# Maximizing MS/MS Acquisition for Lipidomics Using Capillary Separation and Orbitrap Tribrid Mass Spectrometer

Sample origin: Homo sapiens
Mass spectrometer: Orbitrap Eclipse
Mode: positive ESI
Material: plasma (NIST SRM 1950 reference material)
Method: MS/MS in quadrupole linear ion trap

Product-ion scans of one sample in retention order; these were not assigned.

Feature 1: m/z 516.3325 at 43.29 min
119.0760 (100) / 355.3931 (62) / 85.0890 (34) / 88.0390 (32) / 415.2110 (22)
327.2480 (18) / 354.9420 (17) / 498.3580 (16) / 134.9381 (16) / 498.0020 (13)
127.0060 (11) / 120.9520 (11) / 203.0921 (10) / 68.9970 (10) / 297.0231 (9)
142.0811 (9) / 281.1450 (8) / 74.0540 (8)

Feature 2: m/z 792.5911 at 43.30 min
184.0040 (100) / 315.3520 (46) / 775.2690 (15) / 314.3511 (11) / 651.4270 (8)
775.5930 (8) / 264.2550 (7) / 733.5881 (7) / 86.0241 (5) / 146.9170 (5)
81.0610 (4) / 227.2740 (4) / 117.0160 (4) / 547.5800 (4) / 609.6301 (4)
506.5860 (3) / 399.8920 (3)

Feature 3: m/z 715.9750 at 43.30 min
510.9220 (100) / 384.8231 (85) / 426.8220 (85) / 468.9540 (68) / 578.9980 (54)
606.0370 (50) / 514.8610 (45) / 483.8191 (39) / 441.8070 (35) / 542.9011 (35)
356.8191 (32) / 399.7660 (28) / 400.7360 (20) / 564.8301 (19) / 425.7350 (16)
398.7720 (12) / 591.8101 (12) / 563.9470 (11)

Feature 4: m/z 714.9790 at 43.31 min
509.9401 (100) / 383.7300 (99) / 425.7760 (92) / 577.9720 (76) / 605.1040 (61)
467.8470 (60) / 541.8541 (45) / 513.8901 (41) / 482.8230 (37) / 355.7010 (35)
440.9980 (24) / 398.6630 (24) / 590.9820 (23) / 399.7880 (23) / 562.9540 (20)
564.0010 (20) / 397.7101 (15) / 399.0410 (15)

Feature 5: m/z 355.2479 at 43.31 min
285.0470 (100) / 73.0110 (69) / 90.9810 (63) / 249.1980 (17) / 267.2241 (17)
57.0160 (17) / 269.0210 (15) / 221.0891 (6) / 193.0120 (5) / 123.1340 (5)
109.0081 (5) / 147.0480 (5) / 149.0130 (4) / 302.9180 (4) / 277.1451 (4)
97.1040 (4) / 66.9901 (4) / 165.1790 (4)

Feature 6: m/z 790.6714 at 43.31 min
184.0350 (100) / 142.1020 (49) / 185.0440 (36) / 186.1250 (10) / 88.0000 (8)
124.9670 (4) / 731.4220 (4) / 649.5810 (3)

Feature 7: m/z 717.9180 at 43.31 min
513.9650 (100) / 471.8450 (80) / 581.8680 (67) / 184.1350 (58) / 567.9460 (54)
486.7800 (53) / 429.7800 (52) / 400.8080 (43) / 518.0150 (39) / 545.8510 (38)
358.6740 (36) / 444.8090 (35) / 384.7751 (34) / 582.2081 (32) / 512.8591 (31)
470.7470 (31) / 524.6040 (29) / 524.9670 (28)

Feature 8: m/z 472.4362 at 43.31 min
102.0220 (100) / 356.9750 (83) / 231.2220 (65) / 384.4571 (23) / 74.0400 (22)
261.8191 (20) / 403.1500 (19) / 412.3680 (18) / 213.0591 (16) / 419.5100 (16)
384.7730 (15) / 436.3380 (15) / 358.9281 (15) / 385.2290 (14) / 230.8640 (14)
430.4700 (14) / 74.9101 (13) / 132.9261 (12)

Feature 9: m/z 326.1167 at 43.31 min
241.9810 (100) / 58.9131 (25) / 284.0361 (9) / 56.9600 (9) / 121.0550 (7)
117.1250 (5) / 85.1080 (5) / 221.1011 (4) / 266.0720 (4) / 183.0800 (4)
89.0810 (4) / 92.9450 (3)

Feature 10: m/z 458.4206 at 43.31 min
308.3640 (100) / 127.0880 (85) / 203.1370 (49) / 88.0010 (47) / 180.9871 (17)
185.1660 (16) / 357.6911 (13) / 198.9640 (13) / 74.0221 (12) / 108.9711 (12)
204.9600 (10) / 315.1111 (8) / 152.9790 (7) / 234.0320 (7) / 402.1010 (6)
402.8890 (6) / 71.0600 (6) / 184.0630 (6)

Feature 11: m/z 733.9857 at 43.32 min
184.1101 (100) / 510.7340 (79) / 384.7140 (61) / 543.2760 (49) / 514.9430 (48)
606.0520 (40) / 716.0060 (40) / 497.7581 (39) / 563.9360 (38) / 578.9220 (37)
542.8890 (36) / 495.8721 (34) / 516.7410 (31) / 548.9680 (31) / 469.0881 (30)
522.0120 (30) / 486.6721 (30) / 568.6550 (29)

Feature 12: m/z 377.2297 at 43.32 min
336.2050 (100) / 102.1100 (63) / 185.1851 (11) / 205.1551 (7) / 88.0900 (6)
57.0131 (6) / 350.2220 (5) / 332.0851 (5) / 335.2730 (5) / 87.0591 (5)
129.0151 (5) / 334.8990 (4) / 244.0880 (4) / 94.9820 (4) / 126.1220 (4)
293.9400 (4) / 251.1611 (4) / 223.2591 (4)
